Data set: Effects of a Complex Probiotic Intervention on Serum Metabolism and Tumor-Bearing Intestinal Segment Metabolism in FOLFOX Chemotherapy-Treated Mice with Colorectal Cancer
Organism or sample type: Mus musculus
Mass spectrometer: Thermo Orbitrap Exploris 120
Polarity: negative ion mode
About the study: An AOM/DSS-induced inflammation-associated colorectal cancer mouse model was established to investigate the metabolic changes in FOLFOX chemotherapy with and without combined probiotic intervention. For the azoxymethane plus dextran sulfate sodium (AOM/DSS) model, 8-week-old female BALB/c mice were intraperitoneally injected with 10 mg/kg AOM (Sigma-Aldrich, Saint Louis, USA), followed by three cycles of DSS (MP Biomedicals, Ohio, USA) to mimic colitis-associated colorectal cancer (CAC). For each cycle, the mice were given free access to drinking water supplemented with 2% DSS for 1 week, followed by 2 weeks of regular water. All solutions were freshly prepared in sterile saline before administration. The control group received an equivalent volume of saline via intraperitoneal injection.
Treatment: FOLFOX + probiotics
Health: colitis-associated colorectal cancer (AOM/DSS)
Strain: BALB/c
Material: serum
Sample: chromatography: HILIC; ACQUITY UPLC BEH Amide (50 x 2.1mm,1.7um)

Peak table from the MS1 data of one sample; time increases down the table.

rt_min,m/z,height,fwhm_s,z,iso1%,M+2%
3.31,874.983,1.1e6,6,-,-,-
3.31,567.003,9.3e5,7,-,-,-
3.31,100.334,9.2e5,3,-,-,-
3.31,649.006,7.1e5,6,-,-,-
3.31,731.009,7.0e5,5,-,-,-
3.31,88.671,6.5e5,3,-,-,-
3.31,115.894,5.2e5,4,-,-,-
3.31,77.555,5.1e5,5,-,-,-
3.31,137.758,4.5e5,5,-,-,-
3.31,103.558,4.2e5,3,-,-,-
3.31,80.780,3.7e5,3,-,-,-
3.31,86.667,3.6e5,4,-,-,-
3.31,95.778,3.4e5,4,-,-,-
3.31,916.485,3.3e5,5,-,-,-
3.33,686.516,2.1e6,5,-,-,-
3.33,537.014,1.7e6,7,1,21,-
3.33,756.537,1.7e6,5,2,61,-
3.33,70.449,1.6e6,5,-,-,-
3.33,97.671,1.6e6,4,-,-,-
3.33,79.560,1.3e6,5,-,-,-
3.33,106.783,1.1e6,4,-,-,-
3.33,701.019,1.0e6,5,-,-,-
3.33,1152.720,9.0e5,3,-,-,-
3.33,109.445,8.7e5,3,-,-,-
3.33,291.006,8.1e5,7,-,-,-
3.33,1070.382,6.5e5,4,3,110,-
3.33,82.003,6.4e5,7,-,-,-
3.33,826.011,6.1e5,3,-,-,-
3.33,89.891,6.0e5,3,-,-,-
3.33,581.040,5.6e5,5,-,-,-
3.33,99.003,5.5e5,3,-,-,-
3.33,94.447,5.3e5,3,-,-,-
3.33,552.004,5.1e5,5,-,-,-
3.33,85.335,5.1e5,4,-,-,-
3.33,155.032,5.0e5,7,-,-,-
3.33,117.257,5.0e5,5,-,-,-
3.33,565.045,4.9e5,3,-,-,-
3.33,118.557,4.5e5,4,-,-,-
3.33,93.116,4.5e5,3,-,-,-
3.33,108.114,4.2e5,3,-,-,-
3.33,928.968,4.2e5,6,-,-,-
3.33,70.560,4.2e5,3,-,-,-
3.34,1120.489,1.9e6,5,-,-,-
3.34,401.040,6.6e5,5,-,-,-
3.34,112.670,5.0e5,3,-,-,-
3.34,76.256,4.5e5,6,-,-,-
3.35,141.007,2.1e6,7,-,-,-
3.35,997.486,1.8e6,5,-,-,-
3.35,82.111,1.4e6,3,-,-,-
3.35,1120.992,1.2e6,5,-,-,-
3.35,141.028,1.1e6,9,-,-,-
3.35,100.334,9.4e5,3,-,-,-
3.35,822.503,5.7e5,4,-,-,-
3.35,96.757,5.4e5,4,-,-,-
3.35,1162.497,4.0e5,5,-,-,-
3.36,635.987,2.1e6,3,-,-,-
3.36,915.484,2.0e6,5,2,57,-
3.36,927.464,2.0e6,3,2,80,-
3.36,1131.968,1.9e6,5,2,74,-
3.36,72.999,1.6e6,7,-,-,-
3.36,968.464,1.4e6,3,-,-,-
3.36,673.025,1.4e6,7,-,-,-
3.36,127.000,1.3e6,9,-,-,-
3.36,1009.466,1.2e6,5,2,136,-
3.36,1184.949,1.1e6,3,-,-,-
3.36,1173.474,1.0e6,5,2,112,-
3.36,511.024,8.8e5,7,-,-,-
3.36,595.489,6.7e5,4,-,-,-
3.36,553.985,6.3e5,5,-,-,-
3.36,362.980,4.5e5,5,-,-,-
3.36,553.011,3.5e5,7,-,-,-
3.36,124.001,3.2e5,3,-,-,-
3.37,669.475,1.9e6,3,-,-,-
3.37,594.987,1.9e6,4,-,-,-
3.37,938.942,1.9e6,3,1,31,-
3.37,979.945,1.7e6,3,-,-,-
3.37,1102.948,1.6e6,5,-,-,-
3.37,1020.945,1.6e6,3,2,65,-
3.37,1061.946,1.5e6,3,-,-,-
3.37,533.989,1.5e6,4,-,-,-
3.37,886.463,1.4e6,3,-,-,-
3.37,897.942,1.4e6,4,-,-,-
3.37,575.492,1.4e6,7,-,-,-
3.37,628.474,1.4e6,4,2,47,-
3.37,815.940,1.3e6,3,-,-,-
3.37,845.461,1.3e6,3,2,110,-
3.37,966.954,1.2e6,3,-,-,-
3.37,676.989,1.2e6,4,2,41,-
3.37,1032.926,1.2e6,3,-,-,-
3.37,763.459,1.1e6,4,2,66,-
3.37,804.460,1.1e6,3,-,-,-
3.37,770.973,9.0e5,3,-,-,-
3.37,942.994,8.9e5,7,-,-,-
3.37,1062.449,8.2e5,5,-,-,-
3.37,1073.929,8.0e5,2,-,-,-
3.37,898.441,7.0e5,3,-,-,-
3.37,939.445,6.9e5,3,2,83,-
3.37,587.473,6.6e5,4,-,-,-
3.37,857.442,6.3e5,3,-,-,-
3.37,802.949,6.0e5,10,-,-,-
3.37,223.030,5.7e5,3,-,-,-
3.37,730.474,5.2e5,3,-,-,-
3.37,1048.958,5.1e5,7,-,-,-
3.37,864.957,5.0e5,3,-,-,-
3.37,73.029,2.8e5,12,-,-,-
3.38,721.955,1.9e6,3,-,-,-
3.38,647.969,1.7e6,3,-,-,-
3.38,856.941,1.6e6,3,-,-,-
3.38,688.970,1.4e6,3,2,53,-
3.38,606.968,1.4e6,3,2,38,-
3.38,729.972,1.3e6,3,-,-,-
3.38,950.924,1.0e6,3,-,-,-
3.38,884.951,1.0e6,4,-,-,-
3.38,991.925,9.0e5,3,-,-,-
3.38,722.457,8.0e5,3,-,-,-
3.38,868.920,7.5e5,3,-,-,-
3.38,636.490,6.7e5,3,-,-,-
3.38,774.938,6.6e5,3,2,54,-
3.38,909.923,6.5e5,3,-,-,-
3.38,782.953,6.2e5,3,-,-,-
3.38,565.966,6.0e5,5,-,-,-
3.38,389.998,5.4e5,8,-,-,-
3.38,700.950,5.3e5,4,-,-,-
3.38,140.973,4.7e5,5,-,-,-
3.38,816.442,4.6e5,4,-,-,-
3.38,720.947,4.5e5,5,-,-,-
3.38,648.470,4.1e5,4,-,-,-
3.38,472.002,4.0e5,7,-,-,-
3.38,642.982,3.1e5,4,-,-,-
3.38,116.972,3.1e5,3,-,-,-
3.38,381.007,2.8e5,7,-,-,-
3.39,532.981,1.8e6,7,-,-,-
3.39,252.045,1.8e6,3,-,-,-
3.39,545.970,9.6e5,5,-,-,-
3.39,604.017,9.4e5,3,-,-,-
3.39,374.040,5.7e5,2,-,-,-
3.39,681.456,4.7e5,3,2,94,-
3.39,823.955,4.7e5,4,-,-,-
3.39,659.949,3.6e5,5,-,-,-
3.39,827.919,3.2e5,4,-,-,-
3.39,337.234,2.8e5,6,-,-,-
3.39,712.931,2.7e5,2,-,-,-
3.40,215.039,2.0e6,2,-,-,-
3.40,398.051,2.0e6,3,-,-,-
3.40,704.080,1.7e6,3,-,-,-
3.40,562.057,1.6e6,3,-,-,-
3.40,810.044,1.5e6,2,-,-,-
3.40,564.036,1.4e6,3,-,-,-
3.40,892.047,1.0e6,2,-,-,-
3.40,173.017,8.6e5,3,-,-,-
3.40,750.023,8.1e5,2,-,-,-
3.40,644.060,6.6e5,2,-,-,-
3.40,832.025,5.5e5,2,-,-,-
3.40,119.016,5.2e5,3,-,-,-
3.40,757.480,3.4e5,3,-,-,-
3.40,249.024,2.4e5,3,-,-,-
3.40,810.462,2.1e5,3,-,-,-
3.40,179.037,2.0e5,3,-,-,-
3.41,316.049,1.8e6,3,-,-,-
3.41,234.046,1.7e6,3,-,-,-
3.41,152.043,1.3e6,3,-,-,-
3.41,482.034,7.7e5,3,-,-,-
3.41,668.021,7.2e5,3,-,-,-
3.41,112.051,3.2e5,5,-,-,-
3.41,155.001,2.7e5,6,-,-,-
3.41,634.476,2.6e5,3,-,-,-
3.41,716.479,2.6e5,3,-,-,-
3.41,122.022,1.7e5,5,-,-,-
3.41,590.965,1.6e5,4,-,-,-
3.41,274.038,1.2e5,3,-,-,-
3.41,839.900,1.0e5,4,-,-,-
3.42,172.957,1.3e6,3,-,-,-
3.42,598.952,9.3e5,7,-,-,-
3.42,638.945,3.8e5,7,-,-,-
3.42,196.993,3.8e5,4,-,-,-
3.42,618.948,3.5e5,5,-,-,-
3.42,101.024,3.1e5,7,-,-,-
3.42,87.008,2.6e5,3,-,-,-
3.42,469.167,2.3e5,2,-,-,-
3.42,129.019,2.3e5,3,-,-,-
3.42,182.031,1.8e5,3,-,-,-
3.42,232.978,1.5e5,2,-,-,-
3.42,660.452,1.4e5,3,-,-,-
3.42,442.156,1.4e5,2,-,-,-
3.42,157.970,7.9e4,12,-,-,-
3.44,450.978,1.4e6,7,1,10,-
3.44,704.916,3.7e5,6,-,-,-
3.44,786.919,3.7e5,6,1,31,-
3.44,191.019,3.6e5,3,-,-,-
3.44,116.071,3.0e5,10,-,-,-
3.44,651.934,2.8e5,3,-,-,-
3.44,103.039,2.7e5,10,-,-,-
3.44,101.980,2.7e5,5,-,-,-
3.44,557.951,2.6e5,5,-,-,-
3.44,130.087,2.2e5,11,-,-,-
3.44,745.917,2.1e5,5,-,-,-
3.44,630.929,1.8e5,6,-,-,-
3.44,671.931,1.8e5,7,-,-,-
3.44,112.985,1.7e5,4,-,-,-
3.44,826.910,1.7e5,3,-,-,-
